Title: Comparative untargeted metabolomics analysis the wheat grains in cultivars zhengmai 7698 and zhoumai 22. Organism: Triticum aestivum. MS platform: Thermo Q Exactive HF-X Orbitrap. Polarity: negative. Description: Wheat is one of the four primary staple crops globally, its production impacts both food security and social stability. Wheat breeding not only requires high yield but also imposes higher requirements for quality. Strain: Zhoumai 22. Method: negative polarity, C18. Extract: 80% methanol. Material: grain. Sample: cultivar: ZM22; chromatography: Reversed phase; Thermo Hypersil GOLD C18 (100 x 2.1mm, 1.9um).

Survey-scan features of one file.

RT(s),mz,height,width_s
366,383.0775,2.2e6,3
366,296.1481,2.1e6,2
366,175.1121,2.0e6,4
366,301.0281,1.4e6,12
367,171.1019,6.3e6,5
367,393.1898,4.0e6,9
367,239.0902,2.4e6,3
367,711.3576,1.9e6,5
367,385.2235,1.4e6,4
367,358.9948,6.6e6,45
367,284.9969,6.4e6,46
367,213.1129,5.1e6,6
367,295.0007,4.8e6,43
367,447.0273,4.1e6,38
367,255.0058,3.9e6,44
367,310.9946,3.6e6,52
367,275.0129,2.4e6,54
367,309.0163,2.4e6,45
367,327.1814,2.3e6,4
367,375.0265,2.1e6,62
367,295.0193,2.1e6,51
367,349.0289,2.1e6,40
367,379.2968,1.7e6,2
368,405.0170,8.0e6,33
368,323.1865,5.6e6,7
368,431.0985,4.9e6,4
368,465.0178,4.8e6,42
368,361.0104,4.7e6,57
368,403.0207,4.6e6,43
368,315.0073,4.5e6,53
368,367.0198,3.8e6,36
368,347.0136,3.7e6,51
368,293.0036,3.5e6,52
368,235.0950,3.4e6,5
368,285.0163,3.0e6,42
368,429.0366,2.9e6,34
368,513.0184,2.6e6,55
368,417.0364,2.5e6,36
368,329.0228,2.1e6,50
368,169.1226,1.9e6,4
368,499.0401,1.6e6,46
369,259.0614,3.6e6,4
369,397.0929,3.5e6,4
369,649.3811,2.8e6,10
369,209.1179,2.6e6,6
369,391.1740,2.4e6,5
370,281.0025,6.3e6,33
370,246.9811,5.9e6,9
370,495.0282,2.6e6,52
370,361.0289,1.9e6,37
370,406.2896,1.6e6,3
370,378.9833,1.3e6,4
370,647.3655,9.2e6,8
370,391.0014,6.6e6,46
370,320.9977,6.4e6,35
370,312.9732,6.1e6,4
370,278.9874,5.9e6,18
370,433.0113,5.7e6,42
370,437.0232,5.7e6,39
370,313.0101,3.8e6,54
370,292.9855,3.7e6,47
370,451.0390,3.5e6,33
370,427.0205,3.3e6,49
370,481.0121,3.1e6,55
370,479.0337,2.9e6,41
370,467.0336,2.7e6,42
370,527.0345,2.4e6,37
370,373.2493,1.9e6,2
371,229.0090,4.8e6,37
371,421.0113,4.8e6,44
371,385.0107,4.5e6,41
371,344.9977,4.2e6,43
371,365.0043,4.2e6,50
371,359.0136,3.5e6,45
371,270.9814,3.2e6,33
371,258.9813,3.2e6,25
371,357.2547,3.1e6,3
371,461.0054,2.8e6,63
371,449.0431,1.9e6,39
371,275.0320,1.8e6,7
371,523.0217,1.7e6,58
371,473.0432,1.5e6,21
371,207.1023,1.3e6,3
372,253.0506,8.4e6,6
372,211.1335,8.3e6,5
372,377.2911,7.5e6,6
372,300.9917,6.9e6,46
372,266.9863,5.7e6,29
372,286.9944,5.5e6,60
372,343.0191,4.3e6,39
372,449.2760,4.0e6,9
372,279.1211,3.9e6,4
372,423.2970,2.7e6,6
372,459.0087,2.7e6,67
372,499.0027,2.1e6,55
372,274.1121,2.0e6,3
372,281.0234,2.0e6,69
372,423.0274,2.0e6,67
372,325.0277,1.7e6,17
372,321.1709,1.7e6,5
372,559.0409,1.6e6,22
372,383.0316,1.6e6,35
372,437.3139,1.5e6,2
372,287.0123,4.6e6,39
372,288.9914,4.2e6,43
372,316.9860,4.1e6,29
372,409.0299,2.1e6,48
372,351.0262,1.8e6,69
372,587.3055,1.3e6,5
373,305.0029,6.8e6,42
373,290.9876,3.9e6,49
373,261.0155,3.2e6,42
373,349.1999,2.9e6,5
373,251.0924,2.6e6,4
373,341.0221,2.1e6,53
373,356.9984,8.1e6,36
373,389.0051,5.7e6,41
373,363.0072,4.8e6,55
373,469.0296,4.6e6,34
373,367.2105,4.4e6,4
373,382.9953,3.3e6,56
373,399.0261,3.2e6,45
373,463.1933,3.0e6,8
373,379.0201,2.8e6,47
373,367.0823,2.3e6,3
373,431.2290,2.1e6,3
373,577.0328,1.5e6,14
374,256.9852,8.8e6,6
374,423.0078,6.1e6,44
374,280.9852,5.8e6,31
374,453.0178,4.1e6,47
374,236.9790,3.1e6,6
374,515.2863,3.1e6,9
374,556.2333,3.1e6,4
374,305.0982,3.0e6,4
374,229.1443,2.6e6,4
374,197.1178,2.6e6,4
374,545.0249,2.3e6,43
374,223.1449,2.3e6,4
374,434.9896,2.2e6,59
374,473.0245,2.1e6,67
374,381.0352,1.9e6,39
374,489.0369,1.7e6,46
374,509.2358,1.5e6,4
374,453.0369,1.5e6,9
374,455.0140,5.3e6,45
374,332.9981,4.9e6,53
374,441.2472,4.9e6,5
374,413.2195,4.4e6,5
374,451.0020,4.3e6,49
374,338.9885,4.1e6,43
374,497.0244,3.9e6,37
374,319.0185,3.5e6,40
374,307.0184,3.2e6,40
374,342.9827,3.1e6,32
374,435.0271,3.1e6,45
374,531.1802,1.6e6,5
374,306.9191,1.4e6,6
374,389.2551,1.3e6,7
375,325.0090,4.7e6,35
375,418.9957,3.7e6,53
375,221.0816,3.6e6,5
375,415.2351,1.9e6,2
376,353.0041,4.9e6,45
376,157.0861,2.6e6,3
376,447.2604,2.1e6,4
376,199.1335,5.3e6,4
376,374.9890,4.8e6,33
376,312.9917,4.0e6,47
376,403.0012,3.9e6,44
376,282.9813,3.5e6,47
376,435.9578,3.1e6,4
376,391.1745,1.7e6,4
376,559.0217,1.7e6,37
377,403.2703,9.0e6,9
377,302.9877,4.8e6,53
377,334.9953,4.5e6,75
377,359.2807,3.2e6,7
377,372.9915,3.0e6,65
377,362.9888,2.8e6,50
377,391.0209,2.4e6,63
377,439.2316,2.2e6,8
377,344.9793,2.1e6,19
377,359.0315,1.3e6,4
377,571.3106,4.2e6,8
377,485.0244,3.0e6,47
377,467.2245,2.9e6,4
377,443.0333,1.9e6,60
377,539.0158,1.3e6,5
378,169.0862,5.8e6,4
378,264.1582,3.7e6,4
378,427.0020,2.9e6,67
378,281.1759,2.5e6,6
378,237.0742,2.5e6,3
378,125.0961,2.2e6,3
378,339.0247,1.9e6,51
378,441.0362,1.9e6,40
379,385.2234,5.9e6,5
379,310.1638,3.8e6,4
379,507.0084,1.9e6,55
